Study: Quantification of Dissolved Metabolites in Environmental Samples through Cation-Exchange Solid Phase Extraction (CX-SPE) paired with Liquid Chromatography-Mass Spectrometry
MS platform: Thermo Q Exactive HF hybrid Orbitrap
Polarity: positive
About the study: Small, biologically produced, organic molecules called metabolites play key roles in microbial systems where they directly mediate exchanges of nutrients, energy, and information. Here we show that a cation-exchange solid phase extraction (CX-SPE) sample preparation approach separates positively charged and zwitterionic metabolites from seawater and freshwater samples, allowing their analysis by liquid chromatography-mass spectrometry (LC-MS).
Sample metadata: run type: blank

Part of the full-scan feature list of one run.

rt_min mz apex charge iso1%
0.09 85.040 9.7e6 - -
0.09 84.056 8.6e6 - -
0.09 124.087 5.9e6 - -
0.09 123.079 5.6e6 - -
0.09 81.045 2.4e6 - -
0.09 66.035 1.8e6 - -
0.09 126.066 1.3e6 - -
0.09 107.061 9.4e5 - -
0.09 68.050 7.2e5 - -
0.09 137.082 4.6e5 - -
0.09 99.056 4.4e5 - -
0.09 62.024 2.3e5 - -
0.09 149.082 2.2e5 - -
0.09 97.040 1.6e5 - -
0.09 96.056 1.2e5 - -
0.11 214.089 2.8e8 1 11
0.11 158.027 3.5e7 1 7
0.11 77.039 3.9e6 - -
0.11 142.996 4.7e5 - -
0.11 112.051 3.4e5 - -
0.11 213.077 3.0e5 - -
0.11 125.071 1.8e5 - -
0.11 71.061 1.2e5 - -
0.11 140.082 8.3e4 - -
0.11 101.035 7.9e4 - -
0.11 70.041 7.6e4 - -
0.12 74.097 3.6e7 - -
0.12 88.076 3.4e6 - -
0.12 72.081 2.8e6 1 4
0.12 97.077 2.0e6 - -
0.12 231.116 9.9e5 1 12
0.12 100.113 9.5e5 - -
0.12 115.123 9.0e5 - -
0.12 85.077 8.9e5 - -
0.12 114.092 7.8e5 - -
0.12 112.076 3.1e5 - -
0.12 98.097 2.7e5 - -
0.12 130.086 1.9e5 - -
0.12 127.087 1.9e5 - -
0.12 144.138 1.5e5 - -
0.12 98.061 9.7e4 - -
0.12 123.056 7.6e4 - -
0.14 90.092 7.6e6 - -
0.14 118.065 2.0e6 - -
0.14 101.071 6.2e5 - -
0.14 256.133 3.0e5 - -
0.14 61.040 2.5e5 - -
0.14 103.087 1.9e5 - -
0.14 153.090 1.8e5 - -
0.14 285.181 1.4e5 - -
0.14 69.045 1.1e5 - -
0.14 284.197 1.1e5 - -
0.14 122.060 7.2e4 - -
0.15 177.055 3.2e5 - -
0.15 194.085 3.0e5 - -
0.15 396.395 1.2e5 - -
0.17 257.153 3.4e5 1 9
0.17 269.035 2.6e5 - -
0.17 223.097 2.5e5 - -
0.17 272.143 9.3e4 - -
0.18 309.041 3.6e6 1 4
0.18 296.046 2.4e6 1 4
0.18 270.148 1.5e6 - -
0.18 341.104 3.1e5 - -
0.20 213.094 1.2e5 - -
0.22 89.108 1.5e5 - -
0.25 94.066 1.5e5 - -
0.26 354.099 7.5e5 1 6
0.26 441.271 2.3e5 - -
0.28 87.056 3.3e5 - -
0.28 212.033 1.4e5 - -
0.33 128.954 2.5e5 - -
0.33 213.094 1.3e5 - -
0.35 227.212 9.1e4 - -
0.38 75.056 3.1e5 - -
0.44 62.982 1.5e5 - -
0.54 93.041 1.6e5 - -
0.60 105.045 1.1e5 - -
0.60 111.067 1.0e5 - -
0.60 420.121 8.5e4 - -
0.61 272.970 2.0e5 - -
0.61 100.113 1.9e5 - -
0.63 367.094 9.2e6 1 6
0.65 340.083 1.8e5 - -
0.66 213.094 1.3e5 - -
0.71 292.036 9.5e4 - -
0.79 75.056 2.8e5 - -
0.79 105.045 1.1e5 - -
0.87 75.056 2.6e5 - -
0.88 125.082 4.7e5 - -
0.90 105.045 1.2e5 - -
0.91 445.165 4.1e5 1 18
0.94 75.056 3.0e5 - -
1.04 105.045 1.3e5 - -
1.10 83.061 1.6e6 - -
1.24 411.989 1.8e5 - -
1.24 128.954 1.8e5 - -
1.27 105.045 1.2e5 - -
1.29 456.027 7.3e4 - -
1.32 413.988 8.3e4 - -
